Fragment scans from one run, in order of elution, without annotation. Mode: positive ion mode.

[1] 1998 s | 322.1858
mz	257.0691	239.0586	258.0726	243.1745	275.0797	240.0619	157.0493	303.0756	293.0914	294.0948	241.1581	244.1774	304.0790	173.0958	276.0657	261.1727	191.0968	276.0815	149.0231	259.1693	189.0909	248.0701
Rel. Int.	100	49	34	20	15	15	13	10	10	8	8	7	6	6	5	5	5	5	5	4	4	4

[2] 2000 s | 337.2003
mz	241.1582	259.1689	189.0907	242.1616	260.1722	249.1117	190.0940	301.1793
Rel. Int.	100	86	64	33	18	10	7	4

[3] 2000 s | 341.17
mz	341.1703	323.1743	301.1415	247.0512	324.1779	241.0916	243.1737	257.0690	173.0957	239.0583	167.0851	99.0078	152.0617	241.1580	228.0927	91.0545	189.0907	191.0586
Rel. Int.	100	65	12	11	11	11	10	9	5	5	4	4	4	3	3	3	3	3

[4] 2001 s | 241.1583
mz	241.1582	199.1115	188.0773	197.0826	171.0802	200.1148	179.0720	212.1193	185.0959	98.9756	173.0958	213.1277
Rel. Int.	100	42	32	23	6	6	5	4	3	2	2	2

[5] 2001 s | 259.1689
mz	241.1581	199.1114	191.0587	219.0536	189.0907	242.1615	154.9413	173.0482	259.1687	172.9519	147.0326	200.1147	171.0801	173.0958	177.9574
Rel. Int.	100	40	33	32	17	16	14	13	12	11	7	4	4	4	4

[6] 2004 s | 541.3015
mz	235.1436	86.0969	136.0755	263.1385	72.0814	185.1645	279.1698	249.1593	236.1472	166.0859	69.0705
Rel. Int.	100	81	55	25	13	12	11	11	10	9	5

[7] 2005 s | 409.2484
mz	287.2000	409.2480	288.2032	243.1739	241.1582	229.1582	123.0552	217.1221	159.0802	341.0209	189.0907	199.1115	259.1691	269.1893	173.0960
Rel. Int.	100	92	16	15	13	13	11	8	8	8	6	6	5	5	5

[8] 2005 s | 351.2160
mz	189.0907	259.1688	260.1721	241.1582	190.0940	171.0801	203.1063
Rel. Int.	100	67	12	12	10	5	4

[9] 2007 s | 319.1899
mz	259.1685	189.0905	241.1580	249.1115	260.1719	301.1789	242.1613	190.0938	283.1685	199.1112	250.1149	203.1062	215.1061
Rel. Int.	100	99	76	46	16	13	13	11	9	7	6	5	4

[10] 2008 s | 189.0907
mz	149.0231	106.9047	147.9308	189.0906	103.9558	121.9661	88.9530
Rel. Int.	100	48	45	19	8	6	4

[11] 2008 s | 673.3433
mz	297.1593	327.1695	325.1536	345.1795	337.1532	355.1642	264.1226	309.1590	72.0814	219.1489	120.0809	373.1761	328.1733	259.1689	363.1907	228.1018	230.1170	298.1628	265.1541	216.1232	247.1439	424.2232	198.1121	166.0859	180.1014	198.0907	241.1579	249.1598	184.0732
Rel. Int.	100	76	45	43	27	24	20	20	17	17	17	17	13	13	13	13	11	10	10	10	9	9	9	8	7	5	5	5	5

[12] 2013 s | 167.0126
mz	84.9601	102.9705	125.9861	120.9808
Rel. Int.	100	24	13	5

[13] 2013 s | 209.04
mz	84.9601	125.9861	102.9705	209.0440	143.9965	120.9808
Rel. Int.	100	47	31	26	12	7

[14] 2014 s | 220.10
mz	188.0772	197.0825	179.0719	98.9756	191.0586	116.9859	179.9902	167.0719	201.1633	176.0771	147.0326	56.9655	189.0848
Rel. Int.	100	59	16	10	9	8	7	6	5	5	5	4	4

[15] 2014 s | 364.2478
mz	259.1687	189.0906	249.1116	241.1581	260.1721	319.1895	242.1614
Rel. Int.	100	42	26	25	15	12	4

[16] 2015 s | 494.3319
mz	332.2782	314.2681	296.2577	494.3325	146.0808	333.2819	315.2715	278.2474	297.2605	476.3233	61.0291	270.2421	252.2318	128.0705	241.1580	97.0287
Rel. Int.	100	76	44	20	14	14	13	10	6	6	6	5	5	4	4	4

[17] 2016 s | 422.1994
mz	162.0216	144.0111	116.0165	118.0321	209.0441	163.0251	100.0218
Rel. Int.	100	12	11	6	6	4	4

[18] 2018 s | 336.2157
mz	241.1581	259.1687	242.1615	189.0907	275.2000
Rel. Int.	100	37	17	15	7

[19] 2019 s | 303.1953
mz	285.1842	215.1062	233.1167	303.1948	111.1160	175.0750	231.1374	273.1841	187.0750	69.0697	286.1877	257.1528	203.1061	243.1375	173.0593	259.1686	216.1094	189.0905	245.1529	229.1218	69.0718	241.1582	239.0585	205.1220	243.1744	267.1734	234.1201	257.0689	239.1427
Rel. Int.	100	53	40	33	33	25	20	20	19	19	19	18	14	14	13	11	10	9	8	8	7	7	6	6	6	5	5	5	4

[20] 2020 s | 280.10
mz	149.0231	150.0264	252.1015	57.0706	216.9503
Rel. Int.	100	14	11	7	4

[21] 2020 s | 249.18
mz	161.0958	118.0777	189.0907	206.1060	184.9693	121.0284	197.0825	191.0586	162.0992	150.0672	171.0487	188.0772	162.0434	160.1243	98.9757	241.1581	231.1375	116.9860	176.1193	196.0929	231.1012	197.1008	206.0881	203.1063	205.0982	133.1010	84.9601	188.0951	179.9905	95.0858
Rel. Int.	100	20	17	16	16	13	13	12	12	12	11	10	10	10	10	10	10	9	9	8	7	7	7	6	6	6	6	4	4	4

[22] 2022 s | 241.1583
mz	241.1581	199.1113	188.0772	197.0825	189.0850	163.0512	171.0801	179.0719	98.9756	200.1147	212.1191	185.0956	173.0957	180.0799	213.1274	154.0459
Rel. Int.	100	42	38	33	6	6	5	5	4	4	4	3	3	2	2	2

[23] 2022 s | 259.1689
mz	241.1582	199.1114	191.0587	219.0536	242.1615	154.9414	173.0483	189.0907	172.9520	259.1688	147.0326	200.1147	173.0958	171.0801
Rel. Int.	100	40	32	32	17	14	13	11	10	8	6	6	4	4

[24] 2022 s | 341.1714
mz	341.1702	323.1743	247.0512	324.1772	301.1408	167.0851	228.0928	241.1579	233.0359	152.0615	265.0618	243.1738	191.0584	91.0545	165.0695	173.0956	281.1520	99.0078
Rel. Int.	100	50	10	9	8	4	4	3	3	3	3	2	2	2	2	2	2	2

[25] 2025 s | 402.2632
mz	118.0862	402.2631	209.0439	357.1361
Rel. Int.	100	65	50	12

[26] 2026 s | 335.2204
mz	241.1579	275.1998	259.1685	239.1788	155.0851	183.1164	276.2032
Rel. Int.	100	24	18	7	6	5	4

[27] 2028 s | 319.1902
mz	241.1581	259.1687	189.0906	249.1116	301.1791	242.1614	260.1720	199.1113	283.1685	190.0939	215.1062	203.1062	250.1150
Rel. Int.	100	90	84	37	17	15	14	10	9	8	5	5	4

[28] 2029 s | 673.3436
mz	297.1591	327.1691	325.1534	345.1797	337.1534	355.1638	264.1225	72.0813	219.1486	373.1746	309.1586	120.0808	298.1623	228.1015	328.1725	363.1897	424.2224	230.1173	265.1543	247.1434	216.1226	166.0858	180.1012	198.1115	454.2332	198.0909	246.1115	281.1642	231.1487	346.1827	326.1562	299.1747
Rel. Int.	100	76	37	37	28	22	21	20	18	17	16	14	13	12	11	11	11	11	10	10	8	7	7	6	6	6	5	5	5	4	4	4

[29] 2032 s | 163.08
mz	100.0246	82.0143	105.0337	89.0601	123.0403	57.0706	118.0350	145.0646	107.0705
Rel. Int.	100	63	49	22	13	8	7	5	5

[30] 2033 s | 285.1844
mz	285.1841	267.1737	173.0594	215.1062	243.1375	187.0750	268.1770	257.1893	203.0587	229.1219	257.1530	225.1269	243.1736	160.9761	98.9844	222.9683	63.0003	124.9997	244.1404	174.0627	187.1114	95.0858	203.1062	216.1094	221.0690	84.9601
Rel. Int.	100	95	51	41	30	19	17	17	15	14	13	10	8	7	7	7	6	6	5	5	5	5	5	5	4	4

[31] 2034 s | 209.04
mz	84.9601	125.9862	102.9705	143.9966	120.9808
Rel. Int.	100	43	26	10	6

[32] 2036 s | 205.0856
mz	149.0231	163.0274	145.0169	57.0706	150.0264	119.0016	87.0445
Rel. Int.	100	13	11	6	6	5	4

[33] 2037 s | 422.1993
mz	162.0216	144.0111	116.0165	269.1892	100.0396	100.0218	98.0062
Rel. Int.	100	16	11	5	5	5	4

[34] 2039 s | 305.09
mz	277.0965	286.1875	111.1169	69.0705	278.0999	216.1096	234.1200	184.0629	176.0782	274.1876	215.1064	232.0755	287.1896	188.0784	258.1566	232.1412	112.1203	262.0861	233.1169	288.0648	260.0697	260.1725	204.1099
Rel. Int.	100	35	35	27	18	17	10	7	7	7	6	6	6	5	5	5	5	5	4	4	4	4	4

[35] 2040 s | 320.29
mz	285.1843	320.2939	215.1063	233.1168	252.1014	173.0595	273.1844	243.1740	189.0907	228.2318	259.1688	175.0751	187.0751	231.1376	91.0546	243.1376	241.1583	203.1062	242.1616	260.1723	257.1530	303.1952	190.0940	229.1220	261.1850	245.1532	173.0958	205.1221	267.1739	280.0966	249.1116
Rel. Int.	100	86	54	36	34	33	24	23	23	22	22	20	19	19	18	17	15	15	15	14	11	10	10	9	7	7	6	5	5	5	4

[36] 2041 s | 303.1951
mz	285.1843	215.1063	233.1168	303.1948	175.0751	231.1375	286.1877	273.1843	187.0750	203.1062	173.0595	111.1170	257.1530	259.1688	243.1376	69.0705	189.0907	229.1219	245.1532	216.1096	234.1201	205.1219
Rel. Int.	100	56	41	25	24	22	21	20	20	16	15	13	13	11	10	9	9	9	8	7	5	4

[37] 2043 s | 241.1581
mz	241.1581	199.1114	163.0512	189.0850	188.0772	180.0797	197.0826	154.0459	171.0801	198.0905	200.1147	172.0566	212.1190	187.0427	173.0958	174.0797	201.1020	185.0959	141.9584	103.0756	213.1274	98.9756	175.0608	57.0706	222.9912	179.0718	170.0591	198.0490
Rel. Int.	100	42	33	32	15	12	11	11	10	8	5	4	4	3	3	3	3	3	3	2	2	2	2	2	2	2	2	2

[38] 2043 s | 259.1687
mz	241.1581	191.0587	219.0536	199.1113	154.9413	172.9519	173.0482	242.1615	259.1688	189.0907	147.0325	177.9573	136.9309	195.9680	209.0693	200.1147	173.0957	172.9427	171.0801	212.1191
Rel. Int.	100	66	64	39	33	29	26	15	14	14	13	10	8	8	5	5	5	4	4	4

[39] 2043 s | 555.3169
mz	249.1592	86.0969	136.0755	277.1541	250.1628	279.1695	199.1801	166.0860	235.1181	69.0705
Rel. Int.	100	87	53	18	11	10	9	7	7	6

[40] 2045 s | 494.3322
mz	332.2783	314.2682	494.3318	333.2817	296.2580	315.2713	287.0910	288.0940
Rel. Int.	100	41	15	14	14	6	6	5

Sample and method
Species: Aspergillus wentii
MS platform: Q Exactive
Study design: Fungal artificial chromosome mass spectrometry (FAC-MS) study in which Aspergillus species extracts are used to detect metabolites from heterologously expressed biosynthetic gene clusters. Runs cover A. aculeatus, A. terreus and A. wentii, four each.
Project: FAC-MS A terreus
